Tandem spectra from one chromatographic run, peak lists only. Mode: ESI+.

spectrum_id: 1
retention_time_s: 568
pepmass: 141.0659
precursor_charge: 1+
mz: [81.0446, 123.0546, 95.0600, 141.0649, 68.0496, 97.0475, 54.0342]
intensity: [100, 85, 48, 18, 7, 4, 4]

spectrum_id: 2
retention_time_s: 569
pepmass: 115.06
mz: [70.0654, 97.0756, 115.0635]
intensity: [100, 7, 3]

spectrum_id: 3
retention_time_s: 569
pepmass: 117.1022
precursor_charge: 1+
mz: [76.0759, 58.0655, 59.0734]
intensity: [100, 88, 49]

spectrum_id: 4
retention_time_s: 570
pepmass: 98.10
mz: [98.0968, 70.0653, 56.9650, 83.0254]
intensity: [100, 33, 11, 2]

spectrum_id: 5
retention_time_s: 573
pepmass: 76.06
mz: [58.0654, 59.0734]
intensity: [100, 58]

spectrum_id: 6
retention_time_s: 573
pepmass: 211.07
mz: [211.0679, 194.0415, 98.9839, 59.0493, 105.0334, 149.0609, 197.1500, 81.8948]
intensity: [100, 24, 22, 7, 6, 4, 4, 3]

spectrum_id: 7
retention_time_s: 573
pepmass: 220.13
mz: [145.1057, 144.1012, 58.0656, 85.0843, 84.0810, 59.0689, 76.0760, 202.1198, 71.0606]
intensity: [100, 44, 11, 5, 5, 4, 3, 3, 2]

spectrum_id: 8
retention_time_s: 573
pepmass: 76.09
mz: [58.0655, 59.0734]
intensity: [100, 59]

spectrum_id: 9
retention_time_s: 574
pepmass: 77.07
mz: [59.0688, 60.0766]
intensity: [100, 68]

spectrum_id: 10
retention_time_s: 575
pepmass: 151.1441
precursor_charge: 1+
mz: [76.0759, 58.0655, 59.0731]
intensity: [100, 32, 26]

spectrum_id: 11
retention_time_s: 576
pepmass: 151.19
mz: [76.0758, 58.0654, 59.0734]
intensity: [100, 29, 23]

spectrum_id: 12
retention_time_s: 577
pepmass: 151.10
mz: [76.0758, 58.0655, 59.0730]
intensity: [100, 28, 23]

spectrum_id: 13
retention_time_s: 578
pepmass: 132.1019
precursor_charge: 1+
mz: [86.0967, 132.1025, 58.0656, 59.0730, 104.0490, 86.0604]
intensity: [100, 44, 31, 15, 3, 3]

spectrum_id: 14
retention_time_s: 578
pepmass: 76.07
mz: [58.0655, 59.0734]
intensity: [100, 61]

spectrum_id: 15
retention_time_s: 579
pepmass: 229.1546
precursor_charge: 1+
mz: [229.1531, 70.0651, 142.0866, 58.0652, 96.0809, 60.0811, 114.0552, 114.0912, 68.0491, 124.0761, 59.0730]
intensity: [100, 66, 26, 11, 9, 6, 5, 3, 2, 2, 2]

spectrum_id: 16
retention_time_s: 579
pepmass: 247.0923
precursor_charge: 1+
mz: [247.0928, 90.0548, 111.0555, 157.0608, 97.0286, 85.0287, 114.0659, 115.0390, 88.0392, 115.0694, 70.0291, 71.0128, 69.0334, 124.0866, 115.0635, 57.0336, 229.0807, 133.0596, 61.0284, 53.0026, 201.1237, 87.0548, 83.0599, 96.0799, 224.0354, 70.0321, 98.0960, 129.1614]
intensity: [100, 28, 26, 24, 20, 19, 13, 12, 10, 9, 7, 7, 6, 4, 3, 2, 2, 2, 1, 1, 1, 1, 1, 1, 1, 1, 1, 1]

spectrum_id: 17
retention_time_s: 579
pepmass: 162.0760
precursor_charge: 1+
mz: [126.0553, 144.0650, 98.0601, 55.0183, 70.0288, 101.0231, 116.1065, 55.0543, 62.0602, 73.0282, 116.0709, 118.0859, 162.0766, 70.0649, 116.0532, 98.0960, 100.0754, 56.0497, 72.0444]
intensity: [100, 52, 39, 21, 14, 13, 12, 9, 8, 7, 7, 6, 6, 5, 5, 5, 4, 2, 2]

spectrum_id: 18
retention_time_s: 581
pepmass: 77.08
mz: [59.0687, 60.0765, 77.0787]
intensity: [100, 69, 30]

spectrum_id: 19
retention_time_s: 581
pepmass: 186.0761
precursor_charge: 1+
mz: [122.0601, 186.0764, 138.0555, 109.0526, 168.0658, 150.0551, 121.9655, 80.0492, 62.9294, 124.0395, 94.0650, 125.0467, 96.0443, 110.0598, 67.0544, 98.0960, 99.0998, 145.1056, 81.0571, 108.0442, 111.0308, 144.9830, 82.0645, 140.1183, 126.0916]
intensity: [100, 57, 28, 23, 19, 16, 12, 12, 10, 9, 9, 9, 8, 6, 5, 4, 4, 4, 3, 3, 3, 3, 3, 3, 2]

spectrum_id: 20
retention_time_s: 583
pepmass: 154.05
mz: [154.0503, 109.0526, 126.0553, 108.0442, 80.0492, 136.0393, 53.0390, 92.0487, 79.0831, 59.0687, 76.0759, 77.0788, 78.0801, 149.0712, 110.0596, 96.0451, 58.0650, 113.0418]
intensity: [100, 39, 38, 22, 15, 11, 7, 3, 1, 1, 1, 1, 1, 1, 1, 1, 1, 1]

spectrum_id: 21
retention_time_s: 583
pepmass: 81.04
mz: [54.0343, 53.9978]
intensity: [100, 30]

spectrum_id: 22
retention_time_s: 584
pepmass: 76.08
mz: [58.0655, 59.0734]
intensity: [100, 61]

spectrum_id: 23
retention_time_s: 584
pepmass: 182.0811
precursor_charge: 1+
mz: [96.0442, 87.0442, 182.0806, 167.0435, 136.0875, 164.0715, 107.0898, 106.0868, 58.0655, 125.0480]
intensity: [100, 67, 63, 8, 6, 4, 3, 2, 2, 2]

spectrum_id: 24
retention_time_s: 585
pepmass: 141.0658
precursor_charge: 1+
mz: [81.0447, 123.0546, 95.0600, 141.0651, 68.0497, 54.0342, 112.0870, 99.0549]
intensity: [100, 90, 56, 18, 8, 5, 5, 3]

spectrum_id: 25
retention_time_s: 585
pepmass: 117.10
mz: [76.0759, 58.0655, 59.0730]
intensity: [100, 87, 51]

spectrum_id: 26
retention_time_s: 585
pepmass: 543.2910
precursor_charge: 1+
mz: [118.0859, 58.0656, 59.0731, 426.2108]
intensity: [100, 27, 10, 4]

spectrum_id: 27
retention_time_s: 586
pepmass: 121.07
mz: [59.0688, 121.0684, 58.0656, 104.0661, 103.0586]
intensity: [100, 57, 38, 10, 6]

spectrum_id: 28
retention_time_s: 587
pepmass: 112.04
mz: [112.0397, 95.0363, 95.0600, 67.0420, 68.0257]
intensity: [100, 58, 12, 3, 3]

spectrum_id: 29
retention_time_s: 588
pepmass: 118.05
mz: [58.0656, 59.0731]
intensity: [100, 63]

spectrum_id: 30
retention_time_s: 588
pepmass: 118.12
mz: [58.0656, 59.0731]
intensity: [100, 58]

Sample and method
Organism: Homo sapiens
Acquired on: Q Exactive
Study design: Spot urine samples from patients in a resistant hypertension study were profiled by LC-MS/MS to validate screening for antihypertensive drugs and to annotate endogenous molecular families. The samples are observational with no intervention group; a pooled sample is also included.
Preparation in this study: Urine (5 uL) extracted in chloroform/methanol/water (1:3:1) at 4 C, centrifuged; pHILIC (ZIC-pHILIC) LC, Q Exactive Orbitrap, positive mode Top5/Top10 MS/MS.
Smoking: ExSmoker
Extract: chloroform/methanol/water (1:3:1)
Material: urine
Clinical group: resistant hypertension patients
Method: pHILIC, Q Exactive, positive mode MS/MS
Project: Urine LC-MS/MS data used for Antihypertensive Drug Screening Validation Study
